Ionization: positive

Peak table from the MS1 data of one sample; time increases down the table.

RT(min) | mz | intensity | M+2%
12.31 | 147.963 | 7.1e0 | -
12.31 | 101.009 | 6.1e0 | -
12.32 | 186.962 | 2.7e1 | -
12.33 | 109.520 | 5.1e0 | -
12.33 | 111.764 | 3.0e0 | -
12.34 | 184.988 | 4.0e1 | -
12.34 | 115.971 | 2.0e1 | -
12.34 | 112.085 | 3.0e0 | -
12.35 | 143.962 | 4.0e1 | -
12.35 | 112.517 | 2.2e1 | -
12.36 | 113.966 | 3.7e1 | -
12.36 | 110.519 | 6.1e0 | -
12.36 | 111.484 | 3.0e0 | -
12.37 | 101.074 | 1.4e1 | -
12.37 | 144.987 | 1.3e1 | -
12.37 | 480.310 | 1.2e1 | -
12.37 | 130.014 | 5.1e0 | -
12.38 | 117.966 | 1.3e1 | -
12.38 | 138.979 | 1.2e1 | -
12.38 | 159.973 | 9.1e0 | -
12.38 | 102.128 | 6.1e0 | -
12.38 | 102.508 | 5.1e0 | -
12.39 | 223.993 | 2.1e1 | -
12.41 | 114.020 | 5.3e0 | -
12.41 | 103.959 | 4.1e0 | -
12.41 | 158.000 | 1.2e1 | -
12.41 | 139.032 | 4.1e0 | -
12.42 | 142.985 | 9.9e0 | -
12.42 | 286.909 | 6.1e0 | -
12.43 | 137.967 | 1.2e1 | -
12.43 | 149.945 | 6.1e0 | -
12.43 | 100.960 | 5.1e0 | -
12.44 | 111.980 | 9.4e0 | -
12.45 | 130.964 | 1.0e1 | -
12.45 | 295.901 | 5.1e0 | -
12.45 | 199.982 | 3.0e0 | -
12.46 | 366.384 | 5.1e0 | -
12.46 | 149.974 | 4.1e0 | -
12.46 | 103.504 | 3.0e0 | -
12.46 | 243.888 | 1.9e1 | -
12.46 | 178.991 | 8.8e0 | -
12.46 | 117.958 | 8.2e0 | -
12.47 | 147.962 | 5.1e0 | -
12.48 | 100.010 | 1.1e1 | -
12.48 | 174.956 | 5.2e0 | -
12.49 | 101.507 | 1.3e1 | -
12.50 | 138.980 | 9.1e0 | -
12.50 | 239.894 | 4.1e0 | -
12.51 | 561.412 | 5.1e0 | -
12.52 | 128.954 | 2.0e1 | -
12.52 | 468.400 | 1.4e1 | -
12.52 | 158.006 | 1.4e1 | -
12.52 | 224.990 | 7.1e0 | -
12.52 | 112.266 | 3.0e0 | -
12.53 | 111.521 | 4.0e1 | -
12.53 | 101.013 | 8.1e0 | -
12.53 | 102.509 | 6.1e0 | -
12.53 | 153.132 | 3.0e0 | -
12.54 | 473.354 | 1.4e1 | -
12.54 | 523.366 | 1.4e1 | -
12.54 | 156.991 | 1.0e1 | -
12.56 | 112.520 | 2.3e1 | -
12.57 | 199.986 | 6.1e0 | -
12.58 | 110.524 | 6.1e0 | -
12.58 | 381.088 | 5.1e0 | -
12.59 | 241.888 | 2.4e1 | -
12.59 | 102.028 | 7.1e0 | -
12.59 | 100.958 | 6.8e0 | -
12.60 | 167.992 | 5.1e0 | -
12.61 | 429.327 | 2.4e1 | -
12.61 | 130.972 | 1.3e1 | -
12.62 | 556.441 | 1.0e1 | -
12.62 | 101.008 | 9.1e0 | -
12.63 | 512.414 | 1.7e1 | -
12.63 | 149.028 | 2.7e1 | -
12.63 | 138.977 | 1.6e1 | -
12.63 | 101.072 | 1.6e1 | -
12.63 | 301.143 | 1.3e1 | -
12.63 | 256.921 | 9.1e0 | -
12.64 | 145.953 | 1.2e1 | -
12.65 | 142.993 | 1.2e1 | -
12.66 | 111.699 | 3.0e0 | -
12.67 | 103.955 | 4.1e0 | -
12.68 | 115.966 | 2.5e1 | -
12.68 | 158.007 | 1.2e1 | -
12.68 | 112.517 | 2.7e1 | -
12.68 | 482.400 | 5.3e0 | -
12.68 | 126.969 | 4.1e0 | -
12.68 | 453.404 | 2.0e0 | -
12.69 | 473.339 | 1.8e1 | -
12.69 | 114.969 | 6.1e0 | -
12.70 | 154.972 | 1.6e1 | -
12.70 | 213.891 | 5.1e0 | -
12.70 | 102.512 | 4.1e0 | -
12.70 | 205.205 | 3.0e0 | -
12.71 | 182.971 | 3.8e1 | -
12.71 | 112.960 | 1.3e1 | -
12.72 | 241.887 | 3.3e1 | -
12.72 | 113.965 | 2.9e1 | -
12.72 | 149.024 | 2.2e1 | -
12.72 | 144.984 | 1.3e1 | -
12.72 | 424.364 | 1.1e1 | -
12.72 | 100.961 | 7.1e0 | -
12.72 | 409.376 | 2.0e0 | -
12.74 | 142.992 | 1.3e1 | -
12.74 | 429.332 | 2.0e1 | -
12.74 | 526.420 | 3.0e0 | -
12.75 | 223.991 | 2.4e1 | -
12.75 | 108.022 | 5.1e0 | -
12.75 | 113.387 | 4.1e0 | -
12.76 | 127.973 | 4.1e0 | -
12.76 | 166.951 | 3.3e0 | -
12.77 | 100.013 | 1.8e1 | -
12.77 | 340.360 | 1.3e1 | -
12.77 | 188.982 | 5.1e0 | -
12.78 | 245.883 | 1.1e1 | -
12.78 | 101.507 | 1.0e1 | -
12.78 | 112.260 | 3.0e0 | -
12.79 | 182.973 | 4.1e1 | -
12.79 | 110.522 | 7.1e0 | -
12.79 | 101.011 | 7.1e0 | -
12.79 | 239.893 | 5.1e0 | -
12.80 | 140.997 | 3.4e1 | -
12.80 | 102.127 | 7.7e0 | -
12.80 | 109.518 | 6.1e0 | -
12.82 | 130.968 | 1.4e1 | -
12.82 | 102.517 | 5.1e0 | -
12.83 | 186.974 | 3.7e1 | -
12.83 | 429.314 | 2.3e1 | -
12.83 | 102.013 | 4.6e0 | -
12.84 | 128.952 | 1.7e1 | -
12.84 | 163.957 | 3.0e0 | -
12.85 | 158.005 | 9.5e0 | -
12.85 | 165.985 | 2.1e1 | -
12.85 | 140.955 | 1.3e1 | -
12.85 | 111.570 | 5.1e0 | -
12.85 | 167.975 | 3.0e0 | -
12.86 | 138.970 | 1.0e1 | -
12.86 | 313.923 | 8.1e0 | -
12.87 | 154.969 | 2.7e1 | -
12.87 | 113.016 | 2.5e1 | -
12.87 | 110.518 | 6.0e0 | -
12.87 | 205.201 | 5.1e0 | -
12.88 | 100.011 | 1.7e1 | -
12.88 | 242.886 | 7.1e0 | -
12.88 | 131.528 | 3.0e0 | -
12.89 | 109.969 | 4.1e0 | -
12.89 | 103.008 | 2.0e0 | -
12.90 | 142.958 | 7.4e0 | -
12.90 | 140.467 | 4.1e0 | -
12.91 | 260.889 | 7.3e0 | -
12.91 | 295.893 | 4.8e0 | -
12.91 | 199.174 | 3.0e0 | -
12.92 | 165.986 | 1.9e1 | -
12.92 | 112.963 | 6.1e0 | -
12.93 | 141.001 | 3.2e1 | -
12.94 | 241.888 | 3.3e1 | -
12.94 | 113.967 | 3.0e1 | -
12.94 | 101.073 | 1.7e1 | -
12.94 | 157.999 | 8.1e0 | -
12.94 | 258.907 | 7.1e0 | -
12.94 | 146.981 | 6.9e0 | -
12.94 | 163.987 | 6.1e0 | -
12.94 | 167.994 | 5.1e0 | -
12.95 | 142.995 | 1.5e1 | -
12.95 | 128.953 | 1.3e1 | -
12.95 | 101.504 | 1.2e1 | -
12.95 | 102.035 | 5.1e0 | -
12.96 | 125.967 | 1.1e1 | -
12.96 | 179.997 | 7.1e0 | -
12.96 | 154.963 | 1.3e1 | -
12.97 | 124.958 | 7.0e0 | -
12.97 | 114.070 | 5.1e0 | -
12.97 | 169.977 | 4.1e0 | -
12.98 | 149.024 | 8.1e0 | -
12.99 | 137.967 | 1.4e1 | -
12.99 | 509.276 | 1.0e1 | -
12.99 | 169.973 | 3.4e0 | -
12.99 | 260.907 | 3.0e0 | -
13.00 | 112.519 | 2.9e1 | -
13.00 | 429.322 | 1.3e1 | -
13.00 | 468.376 | 8.1e0 | -
13.00 | 639.151 | 6.1e0 | -
13.00 | 140.474 | 5.1e0 | -
13.00 | 159.968 | 5.1e0 | -
13.01 | 117.963 | 1.2e1 | -
13.01 | 195.992 | 8.1e0 | -
13.01 | 102.511 | 7.1e0 | -
13.01 | 112.956 | 5.1e0 | -
13.01 | 110.019 | 3.2e1 | -
13.01 | 679.481 | 4.1e0 | -
13.02 | 531.390 | 1.1e1 | -
13.02 | 465.218 | 9.1e0 | -
13.02 | 100.953 | 6.1e0 | -
13.02 | 663.486 | 3.0e0 | -
13.03 | 154.971 | 1.8e1 | -
13.03 | 118.960 | 4.1e0 | -
13.03 | 563.185 | 3.0e0 | -
13.04 | 337.276 | 3.9e1 | -
13.04 | 115.967 | 2.8e1 | -
13.04 | 111.664 | 4.1e0 | -
13.05 | 313.915 | 1.0e1 | -
13.05 | 178.994 | 9.1e0 | -
13.05 | 109.969 | 6.1e0 | -
13.06 | 160.976 | 7.1e0 | -
13.06 | 165.985 | 1.6e1 | -
13.07 | 570.462 | 9.1e0 | -
13.07 | 408.361 | 5.1e0 | -
13.08 | 444.857 | 3.0e0 | -
13.09 | 614.494 | 4.1e0 | -
13.10 | 156.997 | 1.0e1 | -
13.10 | 108.966 | 5.1e0 | -
13.11 | 213.894 | 4.1e0 | -
13.12 | 143.960 | 3.7e1 | -
13.12 | 306.891 | 4.1e0 | -
13.12 | 140.998 | 3.5e1 | -
13.12 | 141.988 | 2.3e1 | -
13.12 | 101.967 | 7.2e0 | -
13.12 | 112.145 | 4.1e0 | -
13.12 | 262.899 | 3.0e0 | -
13.13 | 284.917 | 1.9e1 | -
13.13 | 126.964 | 8.1e0 | -
13.13 | 146.983 | 5.1e0 | -
13.13 | 113.086 | 5.1e0 | -
13.13 | 102.513 | 5.1e0 | -
13.14 | 223.991 | 2.6e1 | -
13.14 | 142.993 | 1.6e1 | -
13.15 | 101.071 | 1.6e1 | -
13.15 | 147.953 | 5.1e0 | -
13.15 | 149.992 | 5.1e0 | -
13.16 | 186.970 | 3.6e1 | -
13.16 | 145.960 | 2.3e1 | -
13.16 | 417.247 | 1.3e1 | -
13.17 | 140.955 | 1.5e1 | -
13.18 | 182.966 | 3.3e1 | -
13.18 | 110.526 | 4.5e0 | -
13.18 | 114.021 | 1.1e1 | -
13.19 | 158.966 | 3.2e1 | -
13.19 | 115.967 | 2.6e1 | -
13.19 | 165.986 | 2.1e1 | -
13.19 | 112.963 | 1.2e1 | -
13.21 | 137.968 | 1.8e1 | -
13.21 | 531.406 | 1.2e1 | -
13.24 | 113.015 | 3.1e1 | -
13.24 | 337.279 | 3.1e1 | -
13.25 | 290.614 | 1.4e1 | -
13.25 | 526.444 | 1.0e1 | -
13.26 | 101.970 | 4.1e0 | -
13.27 | 112.515 | 2.6e1 | -
13.27 | 448.249 | 1.7e1 | -
13.27 | 182.199 | 4.1e0 | -
13.28 | 182.968 | 3.4e1 | -
13.28 | 531.384 | 1.5e1 | -
13.28 | 158.963 | 3.2e1 | -
13.28 | 578.189 | 1.4e1 | -
13.30 | 483.273 | 3.3e1 | -
13.31 | 291.613 | 7.6e0 | -
13.33 | 223.990 | 2.7e1 | -
13.33 | 115.964 | 2.4e1 | -
13.33 | 154.991 | 1.2e1 | -
13.33 | 154.959 | 1.1e1 | -
13.33 | 313.908 | 8.1e0 | -
13.33 | 482.402 | 7.1e0 | -
13.33 | 149.956 | 4.1e0 | -
13.33 | 188.970 | 4.1e0 | -
13.34 | 466.268 | 2.4e1 | -
13.34 | 165.986 | 1.8e1 | -
13.34 | 185.989 | 8.5e0 | -
13.34 | 101.008 | 8.0e0 | -
13.34 | 537.180 | 1.7e1 | -
13.35 | 243.882 | 2.6e1 | -
13.35 | 541.188 | 2.1e1 | -
13.35 | 484.277 | 1.2e1 | -
13.35 | 130.969 | 9.1e0 | -
13.36 | 270.097 | 2.5e1 | -
13.36 | 142.990 | 1.6e1 | -
13.36 | 338.276 | 1.2e1 | -
13.37 | 417.242 | 1.7e1 | -
13.37 | 467.252 | 4.1e0 | -
13.39 | 505.247 | 3.1e1 | -
13.39 | 491.275 | 1.2e1 | -
13.40 | 302.975 | 1.9e1 | -
13.42 | 140.995 | 4.0e1 | -
13.42 | 145.955 | 2.5e1 | -
13.42 | 144.989 | 1.6e1 | -
13.42 | 125.967 | 1.4e1 | -
13.42 | 124.972 | 3.0e0 | -
13.43 | 312.269 | 4.3e1 | -
13.43 | 158.965 | 3.5e1 | -
13.43 | 153.954 | 8.1e0 | -
13.43 | 108.022 | 4.1e0 | -
13.45 | 505.261 | 2.7e1 | -
13.45 | 965.549 | 1.0e1 | -
13.45 | 116.976 | 4.5e0 | -
13.45 | 245.885 | 1.4e1 | -
13.45 | 140.956 | 1.3e1 | -
13.45 | 270.595 | 7.1e0 | -
13.45 | 102.123 | 5.8e0 | -
13.45 | 101.962 | 5.1e0 | -
13.46 | 270.098 | 2.5e1 | -
13.47 | 137.968 | 1.1e1 | -
13.47 | 185.984 | 9.1e0 | -
13.48 | 154.970 | 1.7e1 | -
13.49 | 182.963 | 3.5e1 | -
13.49 | 241.887 | 3.3e1 | -
13.49 | 483.277 | 2.8e1 | -
13.50 | 145.958 | 2.3e1 | -
13.50 | 101.510 | 1.2e1 | -
13.50 | 578.181 | 1.1e1 | -
13.50 | 243.885 | 4.2e1 | -
13.50 | 539.189 | 3.5e1 | -
13.50 | 156.987 | 7.1e0 | -
13.51 | 290.613 | 1.9e1 | -
13.52 | 447.248 | 4.2e1 | -
13.52 | 141.959 | 4.0e1 | -
13.52 | 113.965 | 2.5e1 | -
13.53 | 271.092 | 1.1e1 | -
13.54 | 101.009 | 1.7e1 | -
13.54 | 183.957 | 5.1e0 | -
13.55 | 113.017 | 3.4e1 | -
13.55 | 141.986 | 3.3e1 | -
13.55 | 140.468 | 5.1e0 | -
13.56 | 312.263 | 3.0e1 | -
13.56 | 100.014 | 1.7e1 | -
13.56 | 537.191 | 1.3e1 | -
13.56 | 101.067 | 1.8e1 | -
13.56 | 509.293 | 1.1e1 | -
13.56 | 112.964 | 7.1e0 | -
13.57 | 302.978 | 1.6e1 | -
13.57 | 114.015 | 9.1e0 | -
13.57 | 117.962 | 7.5e0 | -
13.57 | 185.995 | 7.1e0 | -
13.58 | 102.126 | 9.4e0 | -
13.59 | 145.958 | 2.6e1 | -
13.59 | 505.251 | 2.4e1 | -
13.60 | 313.893 | 1.0e1 | -
13.60 | 109.517 | 6.1e0 | -
13.61 | 241.888 | 3.2e1 | -
13.61 | 115.968 | 2.7e1 | -
13.61 | 578.190 | 1.4e1 | -
13.61 | 125.971 | 9.8e0 | -
13.61 | 224.986 | 5.1e0 | -
13.61 | 114.973 | 4.1e0 | -
13.62 | 163.989 | 8.1e0 | -
13.64 | 270.101 | 1.8e1 | -
13.64 | 144.983 | 1.4e1 | -
13.64 | 138.976 | 1.2e1 | -
13.65 | 186.984 | 3.3e1 | -
13.65 | 282.904 | 5.1e0 | -
13.66 | 160.979 | 7.1e0 | -
13.66 | 795.520 | 5.1e0 | -
13.67 | 113.017 | 3.1e1 | -
13.67 | 142.990 | 1.7e1 | -
13.67 | 153.964 | 8.1e0 | -
13.68 | 113.968 | 2.1e1 | -
13.69 | 141.984 | 3.3e1 | -
13.69 | 102.508 | 7.1e0 | -
13.69 | 108.965 | 5.1e0 | -
13.70 | 100.011 | 2.5e1 | -
13.70 | 117.961 | 1.1e1 | -
13.71 | 101.074 | 1.5e1 | -
13.71 | 137.966 | 1.2e1 | -
13.71 | 125.972 | 8.6e0 | -
13.72 | 128.950 | 1.1e1 | -
13.72 | 537.186 | 1.2e1 | -
13.72 | 272.883 | 7.1e0 | -
13.72 | 965.537 | 6.1e0 | -
13.73 | 539.191 | 3.1e1 | -
13.73 | 505.258 | 2.2e1 | -
13.73 | 165.995 | 2.0e1 | -
13.73 | 100.957 | 1.1e1 | -
13.74 | 101.505 | 1.7e1 | -
13.74 | 290.612 | 1.7e1 | -
13.74 | 584.456 | 9.1e0 | -
13.75 | 223.990 | 2.5e1 | -
13.75 | 102.131 | 8.1e0 | -
13.75 | 188.979 | 6.1e0 | -
13.76 | 447.255 | 3.2e1 | -
13.77 | 138.974 | 1.4e1 | -
13.78 | 433.239 | 3.0e0 | -
13.79 | 182.965 | 4.2e1 | -
13.79 | 101.962 | 1.0e1 | -
13.80 | 109.521 | 8.1e0 | -
13.80 | 111.570 | 3.0e0 | -
13.81 | 145.954 | 2.1e1 | -
13.81 | 224.994 | 6.1e0 | -
13.82 | 313.906 | 1.0e1 | -
13.82 | 839.558 | 6.1e0 | -
13.83 | 140.999 | 3.7e1 | -
13.83 | 795.539 | 9.1e0 | -
13.83 | 658.472 | 9.1e0 | -
13.84 | 751.509 | 1.3e1 | -
13.84 | 215.893 | 7.1e0 | -
13.84 | 113.515 | 6.1e0 | -
13.84 | 247.882 | 5.1e0 | -
13.86 | 115.965 | 2.8e1 | -
13.87 | 186.975 | 4.1e1 | -
13.87 | 113.016 | 3.5e1 | -
13.87 | 111.873 | 3.0e0 | -
13.88 | 614.491 | 1.2e1 | -
